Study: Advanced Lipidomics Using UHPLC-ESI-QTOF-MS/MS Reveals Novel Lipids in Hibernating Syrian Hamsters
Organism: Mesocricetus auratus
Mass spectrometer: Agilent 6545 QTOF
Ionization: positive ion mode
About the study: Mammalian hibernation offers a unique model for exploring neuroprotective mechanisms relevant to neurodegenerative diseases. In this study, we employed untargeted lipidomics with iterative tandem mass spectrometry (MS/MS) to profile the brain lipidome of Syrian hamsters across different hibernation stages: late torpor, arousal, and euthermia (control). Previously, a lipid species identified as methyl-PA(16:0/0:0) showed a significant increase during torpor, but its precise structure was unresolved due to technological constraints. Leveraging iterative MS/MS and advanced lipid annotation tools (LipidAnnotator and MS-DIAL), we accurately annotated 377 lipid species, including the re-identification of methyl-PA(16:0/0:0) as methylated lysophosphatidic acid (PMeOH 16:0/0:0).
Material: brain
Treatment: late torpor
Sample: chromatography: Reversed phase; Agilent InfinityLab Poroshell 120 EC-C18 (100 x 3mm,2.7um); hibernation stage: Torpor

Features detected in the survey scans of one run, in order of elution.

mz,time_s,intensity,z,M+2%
157.975,6,1.7e3,-,-
760.584,6,1.7e3,-,-
157.109,6,1.5e3,-,-
155.975,9,2.0e3,-,-
155.003,10,8.4e2,-,-
114.948,12,7.7e2,-,-
496.420,31,9.8e2,-,-
452.394,34,7.5e2,-,-
540.446,39,9.2e2,-,-
395.304,40,2.4e3,-,-
429.289,40,2.2e3,-,-
409.320,40,2.0e3,-,-
443.304,40,1.9e3,-,-
423.335,40,1.4e3,-,-
158.044,42,4.8e3,-,-
261.109,42,3.0e3,-,-
324.059,42,2.7e3,-,-
403.173,42,1.9e3,-,-
247.095,42,1.7e3,-,-
152.070,42,1.4e3,-,-
204.123,43,4.9e3,-,-
144.065,43,4.6e3,-,-
182.081,43,4.2e3,-,-
273.109,43,4.0e3,-,-
172.097,43,2.8e3,-,-
127.039,43,2.6e3,-,-
202.108,43,2.5e3,-,-
206.102,43,2.4e3,-,-
389.194,43,2.0e3,-,-
112.051,44,2.2e3,-,-
152.022,45,5.5e3,-,-
169.058,45,4.4e3,-,-
140.069,45,4.0e3,-,-
371.109,45,3.2e3,-,-
215.964,45,3.0e3,-,-
296.066,45,2.3e3,-,-
599.267,45,1.4e3,-,-
344.228,46,5.9e3,-,-
231.939,46,3.6e3,-,-
200.068,46,3.5e3,-,-
212.957,46,3.4e3,-,-
108.945,46,3.2e3,-,-
283.175,46,2.7e3,-,-
327.201,46,2.5e3,-,-
120.101,46,2.5e3,-,-
351.142,46,2.4e3,-,-
193.983,46,2.1e3,-,-
300.202,46,2.1e3,-,-
245.954,46,1.9e3,-,-
491.299,46,1.7e3,-,-
323.131,46,1.4e3,-,-
251.114,47,4.6e3,-,-
289.070,47,4.5e3,-,-
175.002,47,2.6e3,-,-
188.069,47,2.5e3,-,-
247.913,47,2.2e3,-,-
173.093,47,2.2e3,-,-
320.974,47,2.2e3,-,-
336.949,47,1.6e3,-,-
202.144,47,1.1e3,-,-
503.333,47,9.9e2,-,-
493.148,47,9.4e2,-,-
461.157,48,3.4e3,-,-
443.147,48,2.9e3,-,-
298.993,48,2.3e3,-,-
477.153,48,2.0e3,-,-
335.089,48,1.9e3,-,-
353.100,48,1.8e3,-,-
479.169,48,1.8e3,-,-
459.142,48,1.7e3,-,-
339.192,48,1.5e3,-,-
378.215,48,1.2e3,-,-
238.143,48,1.0e3,-,-
359.113,48,7.8e2,-,-
349.199,49,6.3e3,1,-
329.102,49,6.1e3,-,-
363.141,49,6.0e3,-,-
477.188,49,4.5e3,1,-
166.086,49,4.4e3,-,-
445.163,49,4.4e3,1,-
242.149,49,4.1e3,-,-
493.183,49,3.9e3,-,-
250.144,49,3.6e3,-,-
459.178,49,3.4e3,-,-
463.173,49,3.3e3,-,-
475.173,49,3.2e3,-,-
242.175,49,3.2e3,-,-
491.168,49,3.1e3,-,-
176.875,49,2.7e3,-,-
447.177,49,2.7e3,-,-
479.203,49,2.4e3,-,-
325.107,49,2.2e3,-,-
337.105,49,2.1e3,-,-
582.268,49,2.0e3,-,-
509.179,49,1.9e3,-,-
427.151,49,1.9e3,-,-
230.175,49,1.9e3,-,-
457.165,49,1.9e3,-,-
281.160,49,1.8e3,-,-
365.194,49,1.8e3,-,-
495.199,49,1.7e3,-,-
319.115,49,1.7e3,-,-
473.158,49,1.6e3,-,-
564.258,49,1.5e3,-,-
646.274,49,1.5e3,-,-
379.118,49,1.5e3,-,-
347.183,49,1.5e3,-,-
598.263,49,1.5e3,-,-
313.106,49,1.4e3,-,-
580.252,49,1.4e3,-,-
403.148,49,1.3e3,-,-
367.116,49,1.3e3,-,-
317.101,49,1.2e3,-,-
511.194,49,1.2e3,-,-
233.117,49,1.1e3,-,-
355.116,49,1.1e3,-,-
385.128,49,1.0e3,-,-
610.298,49,9.9e2,-,-
196.878,49,8.5e2,-,-
222.029,50,4.8e3,-,-
309.156,50,4.1e3,-,-
367.210,50,3.4e3,-,-
301.106,50,3.4e3,-,-
178.108,50,2.7e3,-,-
429.167,50,2.6e3,-,-
461.193,50,2.6e3,-,-
347.119,50,2.5e3,-,-
548.262,50,2.2e3,-,-
245.150,50,2.1e3,-,-
481.220,50,1.9e3,-,-
296.183,50,1.7e3,-,-
608.292,50,1.7e3,-,-
301.176,50,1.7e3,-,-
425.193,50,1.6e3,-,-
307.179,50,1.6e3,-,-
479.275,50,1.5e3,-,-
373.198,50,1.5e3,-,-
465.259,50,1.5e3,-,-
399.177,50,1.4e3,-,-
449.192,50,1.4e3,-,-
447.248,50,1.3e3,-,-
433.197,50,1.3e3,-,-
437.159,50,1.3e3,-,-
467.272,50,1.2e3,-,-
174.113,50,1.2e3,-,-
568.288,50,1.2e3,-,-
353.137,50,1.2e3,-,-
235.133,50,1.1e3,-,-
371.183,50,1.1e3,-,-
289.177,50,1.1e3,-,-
381.169,50,1.1e3,-,-
465.186,50,1.1e3,-,-
590.275,50,1.1e3,-,-
343.117,50,9.6e2,-,-
123.081,50,9.0e2,-,-
439.174,51,5.1e3,-,-
270.181,51,4.9e3,-,-
423.178,51,4.7e3,1,-
206.055,51,3.5e3,-,-
455.203,51,3.1e3,-,-
421.162,51,2.8e3,1,-
550.277,51,2.6e3,1,-
357.132,51,2.3e3,-,-
377.230,51,2.3e3,-,-
566.273,51,2.2e3,-,-
357.204,51,1.9e3,-,-
387.145,51,1.6e3,-,-
337.190,51,1.5e3,-,-
497.216,51,1.5e3,-,-
321.111,51,1.5e3,-,-
402.249,51,1.3e3,-,-
576.293,51,1.2e3,-,-
109.065,51,1.1e3,-,-
383.183,51,1.1e3,-,-
483.269,51,1.1e3,-,-
400.234,51,1.1e3,-,-
453.295,51,1.0e3,-,-
424.234,51,1.0e3,-,-
443.183,51,9.5e2,-,-
240.166,51,9.5e2,-,-
165.091,51,9.1e2,-,-
117.072,51,8.2e2,-,-
302.196,51,8.0e2,-,-
266.175,51,7.4e2,-,-
271.166,52,5.5e3,-,-
174.149,52,5.2e3,-,-
156.138,52,4.4e3,-,-
315.123,52,3.7e3,-,-
459.271,52,3.3e3,-,-
244.191,52,2.9e3,-,-
369.131,52,2.6e3,-,-
386.254,52,2.6e3,-,-
443.275,52,2.5e3,-,-
431.183,52,2.5e3,-,-
469.184,52,1.8e3,-,-
339.121,52,1.7e3,-,-
471.198,52,1.6e3,-,-
359.219,52,1.6e3,-,-
259.166,52,1.5e3,-,-
323.126,52,1.5e3,-,-
